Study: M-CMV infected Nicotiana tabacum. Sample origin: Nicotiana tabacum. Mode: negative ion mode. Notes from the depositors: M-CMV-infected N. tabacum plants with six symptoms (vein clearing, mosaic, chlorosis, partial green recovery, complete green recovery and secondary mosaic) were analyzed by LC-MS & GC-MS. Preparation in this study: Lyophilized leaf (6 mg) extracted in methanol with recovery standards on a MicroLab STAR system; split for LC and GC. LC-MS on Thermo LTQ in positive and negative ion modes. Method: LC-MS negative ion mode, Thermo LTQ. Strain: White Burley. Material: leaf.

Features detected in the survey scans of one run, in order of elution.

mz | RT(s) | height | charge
701.8 | 342 | 2.1e3 | -
943.0 | 342 | 2.0e3 | 1
703.2 | 342 | 1.9e3 | -
851.6 | 342 | 1.8e3 | -
801.6 | 342 | 1.8e3 | -
214.3 | 342 | 1.7e3 | -
728.6 | 342 | 1.2e3 | -
313.5 | 342 | 1.2e3 | -
453.5 | 342 | 1.1e3 | -
491.5 | 342 | 1.1e3 | -
580.6 | 342 | 1.1e3 | -
511.5 | 343 | 5.9e3 | 1
867.6 | 343 | 4.4e3 | -
720.8 | 343 | 3.2e3 | -
372.8 | 343 | 2.6e3 | -
555.6 | 343 | 2.4e3 | -
822.4 | 343 | 2.1e3 | -
407.7 | 343 | 1.9e3 | -
189.2 | 343 | 1.4e3 | -
705.6 | 343 | 1.4e3 | -
647.7 | 343 | 5.0e3 | -
780.3 | 343 | 4.5e3 | -
662.8 | 343 | 3.5e3 | -
925.6 | 343 | 2.8e3 | 1
618.7 | 343 | 2.2e3 | -
625.4 | 343 | 1.8e3 | -
903.8 | 343 | 1.8e3 | 1
953.6 | 343 | 1.8e3 | -
280.4 | 343 | 1.7e3 | -
226.2 | 343 | 1.6e3 | -
945.6 | 343 | 1.2e3 | -
807.4 | 343 | 3.6e3 | -
579.5 | 343 | 2.9e3 | -
696.6 | 343 | 2.5e3 | -
388.7 | 343 | 2.1e3 | -
906.8 | 343 | 2.0e3 | -
415.5 | 343 | 1.8e3 | -
152.1 | 343 | 1.7e3 | -
689.5 | 343 | 1.7e3 | -
507.5 | 343 | 1.2e3 | -
